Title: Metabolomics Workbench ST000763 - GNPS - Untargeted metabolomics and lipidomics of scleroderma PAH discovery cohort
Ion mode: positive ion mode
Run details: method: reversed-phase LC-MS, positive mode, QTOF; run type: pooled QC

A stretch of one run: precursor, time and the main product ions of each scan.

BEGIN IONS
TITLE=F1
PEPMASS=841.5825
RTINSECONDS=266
100.110 1
100.115 2
184.073 6
185.075 1
404.139 1
413.264 2
413.277 1
451.380 6
589.335 1
696.506 1
737.402 2
737.414 1
781.432 4
781.516 1
783.401 1
805.596 4
823.564 6
841.581 100
END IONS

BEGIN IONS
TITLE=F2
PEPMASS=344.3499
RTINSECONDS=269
98.984 14
152.060 3
174.993 12
215.023 6
229.107 2
233.036 2
250.998 16
251.044 3
327.007 27
327.078 90
327.198 10
344.350 100
END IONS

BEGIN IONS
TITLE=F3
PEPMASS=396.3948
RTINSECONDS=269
59.063 100
303.303 2
309.204 3
354.238 2
396.397 74
END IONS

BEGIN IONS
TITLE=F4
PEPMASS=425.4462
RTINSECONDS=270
88.077 39
88.113 100
239.147 3
325.298 2
326.297 2
408.336 6
425.445 23
END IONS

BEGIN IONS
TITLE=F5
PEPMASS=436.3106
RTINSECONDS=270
71.091 4
149.023 40
167.032 8
231.002 2
279.157 7
376.289 12
391.285 42
418.160 7
419.165 100
419.318 4
436.309 14
END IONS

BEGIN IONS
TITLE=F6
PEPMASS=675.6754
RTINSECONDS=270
86.097 2
124.998 3
184.073 100
185.077 33
186.079 10
321.309 4
321.322 4
338.340 48
615.442 2
616.183 5
675.676 15
END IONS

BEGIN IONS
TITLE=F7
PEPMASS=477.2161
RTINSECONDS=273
57.072 2
147.117 3
159.080 3
193.041 3
205.041 3
213.164 5
215.142 14
223.051 21
243.174 6
271.206 22
279.115 35
297.124 2
305.034 19
335.178 62
361.097 47
417.159 100
477.218 7
END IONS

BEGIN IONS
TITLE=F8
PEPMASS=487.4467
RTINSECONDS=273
59.063 100
88.113 5
89.118 7
97.075 7
100.109 14
137.095 16
149.131 9
349.254 13
427.256 72
469.335 45
469.365 38
487.454 90
END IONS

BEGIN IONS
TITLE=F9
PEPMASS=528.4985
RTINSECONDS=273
100.114 38
100.137 4
137.094 4
324.215 8
411.384 9
528.495 100
END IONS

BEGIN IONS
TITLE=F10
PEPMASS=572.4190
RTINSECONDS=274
100.113 12
223.051 4
271.211 3
279.114 6
297.124 2
335.180 13
361.102 8
361.185 2
361.199 9
416.985 1
417.160 53
417.264 13
455.137 2
456.140 2
473.311 15
512.197 1
572.421 100
END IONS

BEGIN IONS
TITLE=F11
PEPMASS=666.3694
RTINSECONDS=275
335.178 2
433.153 3
453.125 3
509.184 11
565.250 8
621.312 96
666.368 100
END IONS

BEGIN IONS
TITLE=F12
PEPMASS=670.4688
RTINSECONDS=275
105.072 2
119.087 6
239.236 6
357.264 2
385.300 16
487.342 5
487.359 2
489.366 2
505.342 6
505.360 8
569.272 2
624.295 1
625.323 5
625.409 13
625.432 8
629.329 3
647.330 2
670.469 100
END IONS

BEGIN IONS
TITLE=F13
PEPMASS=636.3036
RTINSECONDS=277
219.175 100
507.177 16
509.192 11
522.958 5
619.285 20
619.300 36
621.302 90
636.309 12
END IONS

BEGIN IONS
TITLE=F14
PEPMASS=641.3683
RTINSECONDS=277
455.129 3
456.132 3
510.187 2
511.192 10
512.195 15
567.255 5
568.256 15
623.316 4
624.320 100
END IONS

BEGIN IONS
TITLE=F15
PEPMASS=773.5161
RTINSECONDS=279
153.103 4
153.137 6
175.111 3
184.073 35
185.074 3
191.142 23
203.143 2
219.173 100
622.316 3
643.301 3
700.432 3
713.217 2
755.521 2
755.547 3
755.570 3
756.498 27
END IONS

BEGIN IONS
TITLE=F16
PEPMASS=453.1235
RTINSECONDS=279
128.062 1
129.008 2
141.071 2
159.079 1
175.014 2
183.022 1
187.032 3
205.040 6
211.051 2
223.054 25
239.044 2
241.062 3
279.119 2
297.130 1
303.016 1
317.090 2
397.057 17
453.123 100
END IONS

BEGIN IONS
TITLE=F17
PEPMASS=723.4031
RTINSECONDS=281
102.129 22
103.131 4
509.185 4
510.187 6
565.247 2
566.251 5
621.310 18
622.314 100
END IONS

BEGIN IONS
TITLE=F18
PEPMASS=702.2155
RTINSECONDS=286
184.074 4
207.033 4
223.064 11
266.999 9
281.053 15
297.086 6
341.016 20
355.072 47
371.102 45
429.089 36
445.119 33
463.135 2
503.114 3
643.273 3
644.291 6
667.161 3
667.186 7
702.214 100
END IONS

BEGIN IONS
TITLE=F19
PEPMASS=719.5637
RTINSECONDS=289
184.073 39
363.343 2
447.333 2
465.346 22
701.559 6
719.569 100
END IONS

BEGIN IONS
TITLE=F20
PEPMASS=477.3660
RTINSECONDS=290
59.063 38
133.085 1
159.083 1
215.147 2
223.055 2
241.065 1
250.180 3
271.209 3
279.114 4
305.031 4
335.179 12
361.096 9
393.241 1
394.200 2
417.164 23
445.370 5
460.285 3
477.369 100
END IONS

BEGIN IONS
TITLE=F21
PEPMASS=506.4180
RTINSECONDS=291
74.102 3
88.077 20
88.113 100
116.108 3
376.290 2
418.378 11
446.233 2
471.209 2
506.419 100
END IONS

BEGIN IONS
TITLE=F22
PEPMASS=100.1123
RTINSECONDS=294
53.042 3
55.058 100
83.088 86
100.114 78
END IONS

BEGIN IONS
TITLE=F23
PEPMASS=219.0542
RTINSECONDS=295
54.988 6
98.976 100
159.000 11
159.011 2
159.034 37
203.144 5
END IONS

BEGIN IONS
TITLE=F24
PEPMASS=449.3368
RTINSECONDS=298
59.062 58
88.115 2
237.107 1
350.346 7
449.338 100
END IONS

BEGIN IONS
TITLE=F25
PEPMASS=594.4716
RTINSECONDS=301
100.112 4
415.346 4
443.307 13
445.361 22
477.413 9
487.071 9
541.501 10
549.332 10
594.469 100
END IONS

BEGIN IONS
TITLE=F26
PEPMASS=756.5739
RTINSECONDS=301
102.126 11
149.135 10
161.130 10
184.073 35
283.240 9
299.290 17
327.305 14
515.464 38
545.503 100
597.474 11
638.454 8
639.456 45
639.488 8
697.520 39
697.553 12
698.522 82
698.550 45
738.521 44
END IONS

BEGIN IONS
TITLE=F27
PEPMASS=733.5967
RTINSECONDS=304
184.074 30
675.545 100
733.596 17
END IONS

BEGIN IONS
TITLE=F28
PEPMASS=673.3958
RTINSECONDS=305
184.070 100
560.054 19
615.428 41
656.471 21
673.391 64
END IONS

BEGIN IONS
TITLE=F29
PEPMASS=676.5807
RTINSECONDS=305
125.000 5
184.074 100
185.077 38
658.538 8
674.386 3
END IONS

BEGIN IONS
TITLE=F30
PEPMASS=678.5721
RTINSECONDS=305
125.000 3
184.073 100
185.076 40
186.078 46
187.082 6
622.474 3
660.542 4
675.539 4
676.404 2
END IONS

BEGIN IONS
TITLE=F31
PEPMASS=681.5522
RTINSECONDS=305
59.064 1
335.177 1
468.474 2
492.473 1
498.487 14
509.189 2
565.245 2
621.315 10
622.479 31
664.467 1
679.378 1
681.553 100
END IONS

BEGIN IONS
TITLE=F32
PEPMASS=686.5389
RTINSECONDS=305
124.997 3
184.073 52
270.952 2
280.259 2
492.484 13
514.465 34
638.452 56
645.307 3
657.002 10
669.419 4
675.543 100
676.535 5
686.530 54
END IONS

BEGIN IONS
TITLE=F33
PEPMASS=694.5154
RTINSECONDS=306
74.099 1
236.234 1
280.259 2
346.023 1
448.783 1
474.465 6
492.480 7
579.536 16
624.407 1
628.395 2
654.402 1
654.428 2
664.982 8
677.526 1
694.516 100
END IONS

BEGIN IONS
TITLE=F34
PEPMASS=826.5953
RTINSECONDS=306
184.073 20
436.345 2
549.481 2
549.498 4
643.522 3
767.508 4
808.585 87
826.592 100
END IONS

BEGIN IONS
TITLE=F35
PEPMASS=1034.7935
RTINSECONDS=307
514.461 5
638.454 16
697.530 100
698.541 3
1034.798 53
END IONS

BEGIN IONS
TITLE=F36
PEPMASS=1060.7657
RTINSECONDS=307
638.453 8
639.447 2
697.528 62
698.526 19
699.540 6
747.531 7
823.475 1
848.582 5
1060.775 100
END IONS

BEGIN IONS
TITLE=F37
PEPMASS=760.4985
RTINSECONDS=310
59.063 4
184.073 100
185.077 5
549.483 6
601.520 17
619.475 8
697.531 7
698.549 3
701.499 3
701.538 4
702.534 7
702.569 15
742.543 19
743.542 3
760.496 89
END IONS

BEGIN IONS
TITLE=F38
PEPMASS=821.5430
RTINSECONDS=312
184.072 2
219.174 12
220.175 4
350.171 3
566.348 3
567.359 2
568.347 6
664.487 2
691.415 2
718.410 3
723.536 19
739.507 4
748.460 5
762.469 5
786.514 7
786.544 2
804.514 3
821.543 100
END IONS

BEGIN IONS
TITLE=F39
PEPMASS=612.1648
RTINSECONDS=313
207.031 14
223.064 24
265.021 2
266.998 9
281.052 100
297.082 61
299.063 7
355.072 100
371.096 3
371.112 5
373.080 5
487.050 5
595.107 4
595.145 23
612.164 67
END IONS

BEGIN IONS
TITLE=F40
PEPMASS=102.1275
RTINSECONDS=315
58.069 11
60.048 100
60.085 16
74.099 7
102.130 98
END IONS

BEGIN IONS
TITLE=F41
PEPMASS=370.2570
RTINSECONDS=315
83.088 2
86.097 1
93.072 1
100.112 3
118.918 2
135.924 2
136.929 4
162.948 28
184.072 2
222.023 9
236.235 1
239.145 4
240.032 1
256.254 2
260.237 2
262.253 12
361.255 20
370.257 100
END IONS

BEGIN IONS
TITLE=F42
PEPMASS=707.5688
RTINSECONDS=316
494.487 3
500.485 2
518.491 1
524.502 14
648.495 31
707.566 100
END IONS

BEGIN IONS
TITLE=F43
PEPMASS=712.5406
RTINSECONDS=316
59.064 3
184.073 34
500.491 4
540.471 20
653.447 3
664.470 29
665.487 4
700.507 2
701.556 100
702.571 4
END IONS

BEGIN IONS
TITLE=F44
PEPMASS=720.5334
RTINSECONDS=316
500.484 3
518.494 3
621.347 100
691.000 3
720.533 37
END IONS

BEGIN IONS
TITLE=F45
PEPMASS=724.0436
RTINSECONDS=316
146.981 2
518.501 3
540.478 85
541.478 26
664.468 100
665.474 51
724.043 30
END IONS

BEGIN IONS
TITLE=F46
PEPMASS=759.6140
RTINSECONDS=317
184.074 27
701.562 100
END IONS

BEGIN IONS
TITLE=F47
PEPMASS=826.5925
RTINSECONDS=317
184.073 20
723.547 2
808.584 100
826.591 85
END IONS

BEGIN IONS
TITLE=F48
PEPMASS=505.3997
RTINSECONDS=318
59.064 38
115.092 2
370.260 2
505.406 100
END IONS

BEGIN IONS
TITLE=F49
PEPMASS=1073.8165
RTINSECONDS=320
453.342 3
540.474 4
540.497 2
643.307 4
643.329 3
664.465 12
711.536 3
723.543 100
724.556 5
1073.815 77
END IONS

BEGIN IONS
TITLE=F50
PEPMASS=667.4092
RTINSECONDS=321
566.258 2
621.319 4
621.342 2
621.369 4
622.343 100
650.340 10
650.371 3
END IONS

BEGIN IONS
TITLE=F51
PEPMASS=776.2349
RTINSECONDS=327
184.075 2
207.033 2
221.085 1
223.064 6
266.999 8
281.051 19
297.082 6
341.018 17
355.070 44
371.102 44
389.112 3
415.039 3
429.089 23
445.120 25
503.107 16
519.139 6
741.194 17
776.232 100
END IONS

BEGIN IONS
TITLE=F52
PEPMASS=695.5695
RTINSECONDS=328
280.270 1
488.480 1
506.504 1
512.507 12
580.539 16
636.496 24
695.566 100
END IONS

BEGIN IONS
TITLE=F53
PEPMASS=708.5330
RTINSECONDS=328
59.064 1
88.114 10
184.076 2
346.029 1
455.803 2
488.485 9
506.494 7
512.514 1
525.485 1
593.514 1
621.329 3
668.444 3
678.988 2
679.507 1
691.368 1
708.534 100
END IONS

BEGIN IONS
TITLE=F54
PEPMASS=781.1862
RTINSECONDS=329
125.000 5
184.073 100
185.076 13
711.531 5
779.067 6
781.191 52
END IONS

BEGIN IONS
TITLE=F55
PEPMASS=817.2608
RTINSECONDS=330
59.062 11
163.125 1
179.115 7
184.068 3
219.177 11
470.224 4
503.309 5
519.285 1
688.385 9
730.553 3
744.464 1
755.515 2
758.570 3
759.564 4
765.015 1
777.536 2
800.513 9
817.258 100
END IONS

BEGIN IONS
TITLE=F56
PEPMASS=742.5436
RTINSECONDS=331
184.074 12
558.477 1
559.492 5
601.531 1
682.474 2
683.484 14
742.546 100
END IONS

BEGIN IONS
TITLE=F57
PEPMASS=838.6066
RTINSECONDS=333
184.073 16
694.439 2
694.460 2
753.524 15
755.546 3
780.554 100
820.619 10
838.609 36
END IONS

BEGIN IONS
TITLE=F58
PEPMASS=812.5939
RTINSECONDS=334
184.074 18
752.526 3
754.540 100
794.602 9
812.601 50
END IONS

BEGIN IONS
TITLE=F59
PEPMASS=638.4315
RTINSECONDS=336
88.113 12
223.052 3
271.209 3
279.116 3
297.124 2
335.177 5
397.067 2
453.123 6
509.192 20
565.252 13
621.307 100
638.436 48
END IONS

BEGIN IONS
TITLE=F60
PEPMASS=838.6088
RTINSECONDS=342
184.073 13
780.554 100
838.604 23
END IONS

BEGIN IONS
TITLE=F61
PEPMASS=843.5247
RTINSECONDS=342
59.063 8
184.073 12
352.167 3
476.294 4
670.375 4
706.382 3
725.584 3
754.130 3
756.552 100
785.573 4
825.511 2
826.462 4
843.512 4
END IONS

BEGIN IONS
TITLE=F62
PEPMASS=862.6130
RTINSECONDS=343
184.072 12
264.268 12
435.185 3
502.499 8
516.300 4
520.509 33
538.516 5
682.559 5
780.538 6
802.533 6
804.547 100
818.519 3
844.612 39
862.618 58
END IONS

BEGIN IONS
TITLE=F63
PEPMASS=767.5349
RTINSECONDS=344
184.073 26
573.487 3
578.527 12
584.503 7
595.465 8
595.485 4
626.526 22
644.441 3
666.478 4
668.461 8
708.496 4
719.464 10
725.576 3
726.573 6
727.563 3
736.537 3
749.536 3
756.554 100
END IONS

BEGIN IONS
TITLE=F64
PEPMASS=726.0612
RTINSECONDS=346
146.983 3
542.491 69
543.494 21
666.483 100
667.485 33
END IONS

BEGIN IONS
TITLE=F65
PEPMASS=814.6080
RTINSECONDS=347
184.073 14
756.552 100
814.606 19
END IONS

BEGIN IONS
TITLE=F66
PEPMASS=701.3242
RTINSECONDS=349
184.070 100
184.092 5
683.540 8
699.326 11
END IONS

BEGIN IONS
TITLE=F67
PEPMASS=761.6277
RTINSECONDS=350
184.074 28
703.575 100
END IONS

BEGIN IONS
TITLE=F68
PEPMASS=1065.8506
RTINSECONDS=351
184.072 16
542.492 4
666.485 11
666.520 3
685.570 4
703.573 100
704.586 5
725.556 72
1065.847 48
END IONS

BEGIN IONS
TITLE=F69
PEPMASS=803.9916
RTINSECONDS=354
146.982 8
184.074 25
219.176 7
220.181 7
502.336 10
503.335 5
599.502 19
619.472 10
620.474 40
621.484 80
744.467 32
744.544 6
745.477 100
745.558 91
778.521 7
778.546 6
779.540 11
783.558 12
END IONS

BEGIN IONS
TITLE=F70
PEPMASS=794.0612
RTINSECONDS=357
184.073 100
502.332 36
600.502 9
621.485 10
706.531 8
735.447 11
745.485 7
773.215 29
773.534 7
773.896 9
775.537 13
775.597 9
776.061 10
776.566 16
782.574 49
783.555 12
783.579 26
788.535 22
END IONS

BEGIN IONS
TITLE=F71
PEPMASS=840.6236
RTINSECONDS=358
184.073 13
782.570 100
840.618 25
END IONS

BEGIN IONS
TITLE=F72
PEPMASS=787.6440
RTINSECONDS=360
184.074 41
185.079 4
646.501 2
711.577 2
727.562 4
728.474 3
728.497 4
729.595 100
782.557 3
END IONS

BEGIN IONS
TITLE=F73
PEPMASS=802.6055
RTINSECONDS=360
184.075 25
219.177 30
220.179 13
597.489 5
603.536 3
619.475 49
743.463 52
744.554 100
784.583 4
785.521 5
END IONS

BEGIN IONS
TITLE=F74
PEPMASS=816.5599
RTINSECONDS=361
184.074 6
185.075 1
611.497 1
627.538 3
633.482 9
675.529 1
729.612 1
756.527 1
757.481 11
758.563 12
799.555 1
804.556 3
808.573 1
816.559 100
END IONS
